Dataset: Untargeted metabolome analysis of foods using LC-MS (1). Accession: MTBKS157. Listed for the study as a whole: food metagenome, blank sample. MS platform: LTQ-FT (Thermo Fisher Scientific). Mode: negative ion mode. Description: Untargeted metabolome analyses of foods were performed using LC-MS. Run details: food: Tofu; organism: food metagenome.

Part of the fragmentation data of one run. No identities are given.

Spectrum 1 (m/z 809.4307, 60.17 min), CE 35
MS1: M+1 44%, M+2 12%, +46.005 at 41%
439.413 (32), 441.514 (33), 451.409 (134), 469.367 (62), 471.501 (265), 539.490 (204), 567.461 (96), 585.315 (81), 611.349 (56), 629.524 (999), 647.430 (135), 747.643 (42), 765.500 (39), 791.656 (44)

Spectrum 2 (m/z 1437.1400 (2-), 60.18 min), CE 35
877.615 (210), 878.630 (197), 1075.302 (222), 1076.428 (210), 1170.571 (233), 1187.613 (199), 1188.538 (382), 1205.620 (171), 1206.577 (243), 1229.467 (297), 1230.564 (333), 1247.544 (240), 1248.475 (593), 1274.607 (151), 1289.481 (261), 1290.582 (452), 1376.585 (355), 1393.580 (581), 1394.527 (999), 1417.428 (256), 1418.498 (289), 1988.451 (957)

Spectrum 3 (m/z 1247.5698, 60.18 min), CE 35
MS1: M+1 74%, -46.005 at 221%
926.299 (59), 941.701 (32), 982.570 (161), 983.739 (54), 1025.316 (38), 1058.283 (43), 1085.826 (40), 1187.755 (144), 1205.351 (999), 1205.956 (59)

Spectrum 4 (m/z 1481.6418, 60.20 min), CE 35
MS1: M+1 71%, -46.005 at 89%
437.350 (456), 719.497 (197), 1138.445 (186), 1139.851 (161), 1156.349 (252), 1157.003 (124), 1162.634 (66), 1220.528 (309), 1317.401 (148), 1335.616 (140), 1359.560 (178), 1421.614 (535), 1422.513 (313), 1438.668 (625), 1440.925 (123), 1461.289 (522), 1462.540 (999), 1463.936 (365)

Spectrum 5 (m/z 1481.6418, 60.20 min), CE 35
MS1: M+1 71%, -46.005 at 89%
1157.636 (153), 1276.390 (267), 1279.615 (194), 1321.409 (999), 1378.626 (177), 1409.625 (523), 1423.335 (617), 1441.963 (522), 1444.113 (607), 1463.060 (881), 1464.677 (638)

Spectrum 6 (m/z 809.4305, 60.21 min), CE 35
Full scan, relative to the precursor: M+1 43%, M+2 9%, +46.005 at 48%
337.240 (32), 423.294 (49), 439.662 (37), 451.490 (93), 469.169 (60), 471.488 (368), 493.900 (33), 539.412 (187), 541.690 (41), 567.422 (57), 605.249 (33), 629.426 (999), 647.471 (141), 689.800 (39), 747.538 (94)

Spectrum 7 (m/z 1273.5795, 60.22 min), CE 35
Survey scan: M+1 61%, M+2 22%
749.551 (57), 845.426 (77), 863.526 (180), 871.483 (62), 877.390 (51), 881.517 (187), 923.464 (169), 925.413 (84), 967.568 (203), 971.494 (53), 989.574 (85), 1007.627 (138), 1009.331 (155), 1025.462 (543), 1043.588 (456), 1051.522 (65), 1061.490 (170), 1067.350 (206), 1085.450 (297), 1093.567 (305), 1213.635 (475), 1231.505 (999)

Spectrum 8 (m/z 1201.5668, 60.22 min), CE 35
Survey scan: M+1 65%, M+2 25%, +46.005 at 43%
863.502 (69), 871.447 (108), 907.358 (103), 923.489 (90), 925.471 (150), 926.572 (68), 967.451 (604), 968.550 (256), 995.466 (147), 996.553 (103), 1009.450 (106), 1010.452 (68), 1013.456 (135), 1014.548 (83), 1031.556 (86), 1051.493 (166), 1052.573 (81), 1055.489 (76), 1141.509 (253), 1142.572 (167), 1159.510 (999), 1160.647 (587)

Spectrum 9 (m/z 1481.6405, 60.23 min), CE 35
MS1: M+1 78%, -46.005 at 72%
997.377 (244), 1080.405 (133), 1113.660 (84), 1114.531 (100), 1200.349 (119), 1203.434 (357), 1254.583 (56), 1275.373 (207), 1318.479 (200), 1335.638 (625), 1336.709 (338), 1396.662 (45), 1411.435 (250), 1421.260 (999), 1422.013 (44), 1422.779 (151), 1440.559 (70), 1461.566 (299), 1462.826 (184), 1464.554 (59)

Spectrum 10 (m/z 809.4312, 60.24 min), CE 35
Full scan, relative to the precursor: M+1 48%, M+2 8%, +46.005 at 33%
395.371 (34), 423.374 (42), 439.433 (91), 451.534 (116), 471.408 (284), 511.405 (36), 521.483 (40), 539.406 (228), 567.452 (122), 611.286 (36), 629.496 (999), 647.642 (119), 765.610 (78), 778.716 (39)

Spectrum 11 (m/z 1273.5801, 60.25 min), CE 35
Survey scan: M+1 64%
749.591 (78), 817.512 (71), 845.378 (117), 863.562 (100), 877.557 (93), 881.596 (224), 923.450 (262), 949.155 (97), 967.521 (307), 989.443 (167), 1007.451 (257), 1009.373 (178), 1025.550 (788), 1043.546 (560), 1061.554 (170), 1067.569 (260), 1085.431 (314), 1093.451 (265), 1103.461 (106), 1213.436 (341), 1231.107 (198), 1231.709 (999)

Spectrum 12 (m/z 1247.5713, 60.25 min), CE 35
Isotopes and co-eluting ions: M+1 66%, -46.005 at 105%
637.500 (60), 768.626 (100), 837.737 (147), 864.735 (142), 883.256 (55), 968.443 (120), 983.136 (132), 989.518 (90), 1026.221 (183), 1043.641 (101), 1044.972 (147), 1057.398 (330), 1058.623 (76), 1084.402 (215), 1103.386 (163), 1145.688 (198), 1185.243 (74), 1187.437 (999), 1204.768 (298), 1205.680 (689)

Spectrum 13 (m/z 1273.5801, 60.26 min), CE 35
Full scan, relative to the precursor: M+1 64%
749.552 (121), 863.434 (151), 881.506 (109), 923.503 (157), 967.475 (315), 968.550 (128), 1007.456 (201), 1008.731 (183), 1025.496 (581), 1026.555 (342), 1043.485 (613), 1044.566 (320), 1067.454 (238), 1068.579 (156), 1085.448 (301), 1086.400 (155), 1093.454 (186), 1094.484 (108), 1213.510 (310), 1214.599 (274), 1231.593 (999), 1232.570 (648)

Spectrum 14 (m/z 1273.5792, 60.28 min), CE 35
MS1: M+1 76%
827.415 (66), 845.533 (74), 863.406 (222), 877.493 (63), 881.438 (132), 923.456 (331), 965.486 (58), 967.440 (261), 989.706 (62), 1007.491 (249), 1009.272 (121), 1025.568 (644), 1043.534 (475), 1051.468 (96), 1061.555 (193), 1067.495 (200), 1085.587 (386), 1093.492 (287), 1103.701 (66), 1189.669 (60), 1213.531 (477), 1231.530 (999)

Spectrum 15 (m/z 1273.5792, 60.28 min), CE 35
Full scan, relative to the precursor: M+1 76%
863.552 (182), 877.645 (136), 881.477 (165), 923.439 (281), 924.588 (136), 967.487 (232), 989.711 (129), 1007.532 (224), 1009.317 (150), 1025.509 (555), 1026.562 (348), 1043.493 (480), 1044.427 (282), 1067.536 (276), 1085.451 (306), 1086.597 (144), 1093.419 (332), 1094.651 (143), 1213.580 (285), 1214.490 (223), 1231.525 (999), 1232.534 (543)

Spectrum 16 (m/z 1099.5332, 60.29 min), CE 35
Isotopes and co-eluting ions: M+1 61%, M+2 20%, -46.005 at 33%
576.204 (453), 665.838 (465), 667.343 (410), 755.475 (100), 766.771 (237), 771.438 (999), 813.915 (365), 882.466 (115), 973.456 (564), 981.633 (78), 998.841 (630), 1036.695 (188), 1037.854 (516), 1058.066 (161)

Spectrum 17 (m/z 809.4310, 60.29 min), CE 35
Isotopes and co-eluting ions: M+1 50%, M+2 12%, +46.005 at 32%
319.031 (31), 423.437 (41), 451.448 (148), 452.420 (76), 470.858 (44), 471.516 (300), 472.484 (88), 479.363 (39), 511.546 (36), 513.408 (51), 539.517 (223), 540.432 (54), 567.481 (72), 569.167 (33), 585.313 (31), 629.473 (999), 630.555 (257), 647.567 (84), 747.494 (39), 765.490 (49)

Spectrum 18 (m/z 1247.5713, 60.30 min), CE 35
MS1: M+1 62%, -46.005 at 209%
771.261 (58), 789.370 (73), 878.788 (93), 908.730 (83), 1007.604 (113), 1011.714 (97), 1025.150 (107), 1026.483 (206), 1055.824 (160), 1057.458 (246), 1058.548 (638), 1065.371 (216), 1067.055 (75), 1068.087 (354), 1103.834 (138), 1121.949 (135), 1168.688 (71), 1173.635 (78), 1187.483 (726), 1190.323 (285), 1204.625 (193), 1205.618 (999)

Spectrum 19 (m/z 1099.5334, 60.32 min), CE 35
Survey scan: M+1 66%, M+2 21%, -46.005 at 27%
607.005 (231), 664.046 (244), 667.481 (172), 693.626 (368), 701.108 (318), 882.869 (344), 911.504 (434), 937.526 (399), 973.301 (953), 973.959 (236), 985.598 (158), 999.408 (999), 1053.543 (412), 1063.327 (629), 1080.464 (708), 1081.486 (670)

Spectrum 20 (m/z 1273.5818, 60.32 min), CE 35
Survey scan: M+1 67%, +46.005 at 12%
863.432 (254), 881.554 (185), 923.460 (314), 967.481 (280), 968.596 (190), 1007.434 (290), 1008.571 (264), 1025.520 (712), 1026.504 (493), 1043.492 (478), 1044.482 (311), 1051.463 (157), 1061.614 (164), 1067.439 (236), 1085.428 (579), 1086.370 (169), 1093.459 (389), 1094.490 (155), 1213.468 (508), 1214.524 (206), 1231.541 (999), 1232.468 (667)

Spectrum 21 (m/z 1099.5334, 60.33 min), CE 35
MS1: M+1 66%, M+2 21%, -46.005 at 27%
602.654 (442), 749.726 (242), 912.631 (331), 927.558 (166), 944.648 (857), 956.543 (228), 973.171 (824), 974.077 (296), 998.754 (130), 1025.541 (999), 1028.486 (350), 1037.791 (276), 1057.565 (889)

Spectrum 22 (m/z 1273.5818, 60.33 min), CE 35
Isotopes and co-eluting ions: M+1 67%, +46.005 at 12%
864.541 (155), 882.659 (136), 924.573 (204), 968.500 (268), 990.560 (129), 1008.521 (266), 1009.677 (112), 1010.497 (163), 1025.847 (292), 1026.586 (485), 1027.616 (178), 1043.566 (109), 1044.563 (527), 1045.603 (119), 1062.459 (210), 1068.418 (246), 1086.528 (269), 1094.532 (360), 1214.575 (339), 1215.624 (116), 1232.512 (999), 1233.591 (325)

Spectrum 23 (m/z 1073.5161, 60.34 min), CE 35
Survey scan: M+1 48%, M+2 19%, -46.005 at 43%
457.391 (159), 492.536 (361), 502.387 (889), 615.263 (176), 883.784 (416), 918.855 (999), 939.143 (135), 943.398 (395), 987.798 (111), 1030.635 (333), 1052.933 (156), 1055.552 (335)

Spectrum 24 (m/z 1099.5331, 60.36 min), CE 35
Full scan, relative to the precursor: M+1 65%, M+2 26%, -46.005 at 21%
395.322 (196), 783.429 (341), 838.511 (379), 911.629 (145), 919.252 (103), 937.577 (912), 955.459 (205), 972.586 (999), 973.556 (635), 999.730 (301), 1055.808 (327), 1081.893 (528)

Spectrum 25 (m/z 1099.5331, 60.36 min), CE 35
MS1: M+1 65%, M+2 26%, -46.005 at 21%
608.340 (242), 653.725 (213), 665.518 (511), 708.407 (326), 756.682 (370), 966.730 (505), 973.484 (999), 974.647 (151), 986.557 (685), 1000.545 (172), 1022.460 (119), 1082.442 (519)

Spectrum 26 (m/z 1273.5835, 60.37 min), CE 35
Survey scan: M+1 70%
864.313 (230), 878.491 (215), 882.540 (189), 924.511 (316), 968.425 (296), 990.518 (200), 1008.387 (280), 1009.421 (154), 1010.393 (305), 1026.558 (999), 1027.529 (343), 1043.433 (160), 1044.525 (656), 1045.677 (235), 1062.435 (212), 1068.538 (214), 1086.465 (469), 1087.544 (176), 1094.465 (496), 1214.541 (400), 1232.573 (840), 1233.617 (339)

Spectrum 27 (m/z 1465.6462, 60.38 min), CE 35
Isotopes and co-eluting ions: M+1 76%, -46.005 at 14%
507.893 (118), 1026.496 (116), 1181.965 (141), 1272.776 (265), 1300.829 (381), 1380.625 (228), 1403.704 (192), 1419.623 (66), 1421.370 (92), 1422.855 (453), 1444.417 (477), 1445.658 (999), 1447.861 (60), 1449.175 (203)

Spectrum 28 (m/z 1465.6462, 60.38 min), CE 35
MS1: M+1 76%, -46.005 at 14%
1106.019 (412), 1206.022 (999), 1306.036 (898), 1367.184 (609), 1416.765 (101), 1446.648 (377)

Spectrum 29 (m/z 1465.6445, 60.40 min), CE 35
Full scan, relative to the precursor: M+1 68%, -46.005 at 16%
944.776 (795), 997.082 (248), 1003.795 (147), 1216.305 (251), 1403.505 (121), 1419.873 (406), 1435.401 (193), 1444.433 (143), 1445.824 (999), 1446.453 (417), 1451.020 (976)

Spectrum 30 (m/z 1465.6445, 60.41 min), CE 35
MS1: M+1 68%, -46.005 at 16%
932.460 (127), 1098.672 (78), 1206.289 (169), 1220.368 (319), 1221.897 (346), 1305.548 (951), 1306.203 (865), 1361.437 (410), 1379.493 (325), 1423.387 (524), 1436.328 (93), 1446.528 (999), 1447.265 (260)

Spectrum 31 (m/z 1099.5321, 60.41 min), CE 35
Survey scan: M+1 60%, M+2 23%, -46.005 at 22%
668.419 (231), 707.038 (250), 708.270 (421), 714.508 (473), 757.641 (288), 766.527 (440), 911.256 (999), 956.812 (869), 973.623 (352), 974.512 (961), 993.158 (198), 999.914 (842), 1000.903 (823), 1037.624 (619), 1081.636 (918), 1082.692 (155)

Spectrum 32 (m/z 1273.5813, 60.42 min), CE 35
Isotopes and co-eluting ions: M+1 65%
864.458 (139), 878.426 (185), 924.436 (231), 968.475 (216), 990.586 (149), 1008.455 (356), 1009.468 (136), 1025.883 (205), 1026.549 (718), 1027.510 (188), 1044.600 (720), 1045.612 (218), 1062.458 (208), 1068.554 (292), 1086.351 (485), 1087.542 (119), 1093.961 (122), 1094.674 (180), 1214.545 (343), 1215.604 (120), 1232.536 (999), 1233.495 (369)

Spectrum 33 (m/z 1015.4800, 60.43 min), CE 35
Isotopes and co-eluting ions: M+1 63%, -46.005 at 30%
631.448 (163), 791.434 (145), 827.344 (783), 957.767 (234), 971.463 (199), 984.100 (999)

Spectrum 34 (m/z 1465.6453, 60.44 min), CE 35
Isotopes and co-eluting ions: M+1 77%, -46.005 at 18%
1130.545 (130), 1270.844 (163), 1405.573 (52), 1406.703 (42), 1444.293 (162), 1445.281 (999), 1446.175 (288)

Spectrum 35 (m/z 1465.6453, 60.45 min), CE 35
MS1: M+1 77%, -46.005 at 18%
595.078 (50), 1033.500 (270), 1105.973 (238), 1206.102 (290), 1274.084 (363), 1306.069 (999), 1333.743 (68), 1444.718 (232), 1445.785 (332), 1446.777 (541)

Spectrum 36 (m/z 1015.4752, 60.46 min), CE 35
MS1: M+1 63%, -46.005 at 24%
499.789 (182), 717.883 (999), 935.637 (246), 997.468 (94)

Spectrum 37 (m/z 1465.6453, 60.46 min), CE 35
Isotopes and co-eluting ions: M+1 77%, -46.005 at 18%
486.005 (68), 1157.989 (270), 1206.935 (999), 1306.859 (543), 1347.877 (145), 1407.440 (258), 1420.635 (115), 1425.373 (145), 1437.643 (296), 1446.151 (670), 1448.058 (139)

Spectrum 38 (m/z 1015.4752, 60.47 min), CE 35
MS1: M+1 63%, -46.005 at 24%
725.464 (584), 811.915 (999)

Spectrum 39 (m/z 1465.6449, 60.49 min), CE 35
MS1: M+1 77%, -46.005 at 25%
693.310 (98), 1030.575 (175), 1205.967 (153), 1306.041 (154), 1306.816 (999), 1360.784 (117), 1364.423 (106), 1425.411 (259), 1437.613 (181), 1438.292 (161), 1449.725 (582)

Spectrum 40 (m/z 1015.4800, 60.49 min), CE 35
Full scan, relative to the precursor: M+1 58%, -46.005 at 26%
833.554 (999), 853.660 (349), 979.468 (590)

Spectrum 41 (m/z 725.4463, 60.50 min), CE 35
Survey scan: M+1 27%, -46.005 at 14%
245.995 (295), 307.095 (176), 309.352 (201), 445.480 (129), 533.034 (157), 545.421 (229), 575.655 (271), 591.394 (914), 635.574 (120), 651.096 (229), 653.245 (124), 661.412 (476), 664.977 (124), 680.082 (238), 681.359 (191), 686.897 (273), 692.963 (101), 694.104 (999), 698.266 (554), 703.851 (709), 706.476 (421), 707.360 (815)

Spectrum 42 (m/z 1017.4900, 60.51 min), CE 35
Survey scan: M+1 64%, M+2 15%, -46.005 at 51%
392.277 (408), 865.319 (999), 959.196 (219)

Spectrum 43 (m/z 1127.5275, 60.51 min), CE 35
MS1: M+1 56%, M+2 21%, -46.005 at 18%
317.308 (372), 429.401 (301), 457.273 (467), 965.464 (999), 1037.829 (145), 1056.009 (583)

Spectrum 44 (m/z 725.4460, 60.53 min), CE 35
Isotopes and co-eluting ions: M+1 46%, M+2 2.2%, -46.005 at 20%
323.220 (157), 453.134 (130), 544.296 (286), 563.211 (397), 577.709 (53), 651.202 (86), 665.617 (683), 677.700 (138), 679.088 (163), 681.711 (999), 682.483 (201)

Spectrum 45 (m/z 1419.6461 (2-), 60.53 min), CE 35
863.564 (257), 923.434 (209), 967.467 (248), 1025.534 (304), 1043.350 (209), 1153.518 (532), 1154.534 (283), 1171.529 (763), 1172.574 (671), 1189.674 (505), 1190.588 (283), 1213.534 (679), 1214.520 (366), 1231.505 (645), 1232.658 (458), 1255.546 (201), 1273.430 (649), 1274.527 (440), 1377.473 (767), 1378.623 (673), 1401.404 (999), 1402.521 (706)

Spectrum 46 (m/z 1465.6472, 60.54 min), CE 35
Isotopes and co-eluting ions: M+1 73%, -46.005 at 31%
992.504 (108), 1106.213 (386), 1306.722 (324), 1344.068 (364), 1407.559 (101), 1425.846 (193), 1440.256 (315), 1445.976 (999)

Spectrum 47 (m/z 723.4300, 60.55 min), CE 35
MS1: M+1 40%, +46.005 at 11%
347.154 (177), 389.314 (97), 427.282 (155), 481.265 (212), 518.127 (200), 522.891 (143), 627.500 (180), 638.372 (94), 638.995 (70), 660.016 (108), 665.090 (143), 669.301 (182), 676.939 (448), 679.627 (999), 684.885 (145), 688.320 (142), 705.193 (550)

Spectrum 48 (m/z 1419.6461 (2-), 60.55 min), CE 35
863.501 (140), 877.533 (170), 923.546 (182), 967.361 (190), 1007.572 (166), 1025.483 (333), 1043.512 (192), 1075.426 (139), 1085.440 (151), 1093.448 (225), 1135.587 (135), 1153.554 (390), 1171.549 (999), 1189.508 (618), 1213.409 (626), 1231.468 (800), 1255.413 (150), 1273.475 (532), 1359.546 (208), 1377.520 (957), 1401.429 (656), 1920.278 (517)

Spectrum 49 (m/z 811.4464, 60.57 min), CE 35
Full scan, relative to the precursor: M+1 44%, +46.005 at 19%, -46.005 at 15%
337.107 (46), 409.249 (62), 423.400 (47), 441.516 (53), 453.531 (207), 467.508 (49), 471.399 (69), 473.519 (484), 541.380 (310), 543.547 (105), 569.450 (54), 587.179 (74), 631.475 (999), 649.548 (61), 749.298 (105)

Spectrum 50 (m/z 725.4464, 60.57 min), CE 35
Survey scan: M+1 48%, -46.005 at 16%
357.061 (292), 397.472 (570), 426.259 (999), 531.675 (458), 579.506 (334), 629.331 (725), 643.243 (479), 679.436 (895), 693.489 (489), 707.108 (481)

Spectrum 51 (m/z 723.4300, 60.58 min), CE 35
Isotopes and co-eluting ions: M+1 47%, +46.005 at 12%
228.820 (93), 256.263 (273), 265.204 (244), 483.282 (131), 518.419 (326), 543.412 (202), 553.375 (116), 596.265 (318), 651.433 (696), 663.491 (472), 692.346 (188), 701.539 (999), 705.527 (261)

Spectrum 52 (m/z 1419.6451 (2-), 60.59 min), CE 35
877.503 (174), 923.425 (165), 967.472 (191), 1025.495 (299), 1093.490 (256), 1153.494 (349), 1154.476 (192), 1171.509 (999), 1172.643 (347), 1189.569 (639), 1190.615 (309), 1213.430 (638), 1214.460 (203), 1231.512 (990), 1232.484 (400), 1273.436 (481), 1274.644 (313), 1359.539 (200), 1377.589 (996), 1378.532 (422), 1401.412 (680), 1402.439 (294)

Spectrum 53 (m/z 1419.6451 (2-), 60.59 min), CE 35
863.518 (152), 881.404 (124), 923.514 (146), 967.672 (142), 1007.438 (170), 1009.474 (107), 1025.583 (360), 1043.651 (207), 1067.526 (117), 1085.582 (132), 1093.432 (176), 1135.688 (119), 1153.483 (416), 1171.478 (926), 1189.633 (691), 1213.566 (595), 1231.456 (999), 1255.528 (152), 1273.539 (436), 1359.376 (172), 1377.593 (731), 1401.408 (653)

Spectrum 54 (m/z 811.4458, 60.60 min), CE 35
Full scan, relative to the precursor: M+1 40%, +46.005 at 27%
319.314 (34), 337.116 (31), 425.505 (152), 441.540 (45), 453.009 (33), 473.474 (464), 483.360 (42), 495.605 (37), 513.540 (49), 540.603 (43), 541.470 (192), 543.656 (154), 551.710 (45), 569.345 (163), 587.870 (46), 631.421 (999), 649.380 (143), 749.440 (37), 767.586 (106)

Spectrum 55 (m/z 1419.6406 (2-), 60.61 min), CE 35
877.417 (164), 923.447 (278), 1025.554 (275), 1093.510 (172), 1135.476 (180), 1153.556 (346), 1171.489 (956), 1172.576 (470), 1189.490 (635), 1190.490 (407), 1213.434 (639), 1214.523 (297), 1231.526 (999), 1232.527 (349), 1273.528 (543), 1274.536 (274), 1315.467 (190), 1377.580 (760), 1378.595 (450), 1401.468 (704), 1402.560 (307), 1979.782 (765)

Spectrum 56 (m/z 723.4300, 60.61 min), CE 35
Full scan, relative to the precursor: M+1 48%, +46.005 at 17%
285.148 (238), 556.164 (542), 561.525 (327), 575.753 (535), 578.378 (522), 585.543 (274), 627.601 (267), 645.752 (191), 651.459 (344), 663.821 (200), 675.481 (182), 703.035 (160), 704.815 (376), 705.667 (999)

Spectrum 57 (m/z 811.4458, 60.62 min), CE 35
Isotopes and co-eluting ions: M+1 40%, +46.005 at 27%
337.066 (43), 424.715 (41), 425.500 (124), 453.502 (130), 471.410 (130), 473.420 (545), 474.396 (79), 483.179 (50), 541.422 (178), 542.586 (194), 543.486 (93), 544.619 (64), 569.461 (97), 570.295 (97), 587.649 (38), 613.584 (58), 631.509 (999), 632.523 (393), 649.489 (140), 710.500 (48), 749.785 (53)

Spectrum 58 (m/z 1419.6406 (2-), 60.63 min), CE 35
877.374 (115), 923.425 (144), 967.421 (142), 1007.453 (109), 1009.446 (135), 1025.477 (215), 1027.497 (142), 1075.390 (145), 1085.472 (97), 1093.483 (187), 1135.569 (143), 1153.629 (340), 1171.569 (999), 1189.508 (514), 1213.631 (622), 1231.482 (951), 1255.434 (143), 1273.422 (508), 1315.335 (140), 1359.535 (150), 1377.581 (696), 1401.372 (682)

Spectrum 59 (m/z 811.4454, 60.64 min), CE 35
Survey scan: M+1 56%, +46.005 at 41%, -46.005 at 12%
337.247 (30), 425.420 (136), 453.432 (129), 471.291 (31), 473.440 (391), 513.365 (37), 541.548 (124), 543.628 (115), 569.394 (30), 613.291 (69), 631.424 (999), 649.554 (93)

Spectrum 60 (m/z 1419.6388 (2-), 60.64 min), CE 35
863.407 (110), 877.474 (162), 923.571 (156), 967.424 (231), 1007.482 (126), 1009.453 (216), 1025.462 (311), 1043.545 (150), 1067.493 (147), 1075.336 (124), 1093.398 (222), 1135.534 (192), 1153.461 (315), 1171.468 (999), 1189.564 (556), 1213.509 (622), 1231.507 (949), 1255.503 (219), 1273.500 (570), 1315.400 (227), 1377.531 (928), 1401.392 (635)

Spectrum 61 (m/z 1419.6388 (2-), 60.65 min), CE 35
863.421 (77), 923.540 (74), 967.483 (105), 1007.580 (96), 1009.424 (79), 1025.391 (93), 1027.412 (95), 1043.601 (113), 1085.523 (84), 1093.568 (133), 1135.712 (76), 1153.636 (137), 1171.602 (639), 1189.516 (373), 1213.542 (451), 1231.478 (708), 1255.472 (75), 1273.552 (283), 1359.552 (88), 1377.502 (449), 1401.454 (354), 1993.100 (999)

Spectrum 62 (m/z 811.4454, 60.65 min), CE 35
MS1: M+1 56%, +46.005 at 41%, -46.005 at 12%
425.466 (110), 441.520 (49), 442.525 (36), 453.384 (128), 454.425 (111), 471.491 (48), 541.454 (280), 542.451 (46), 543.620 (161), 544.710 (41), 569.324 (32), 631.419 (999), 632.511 (524), 649.466 (31), 650.602 (107), 749.561 (41), 767.647 (32)

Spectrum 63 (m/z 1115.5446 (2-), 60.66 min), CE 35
809.369 (35), 959.757 (30), 1025.541 (42), 1959.703 (228), 1967.938 (999)
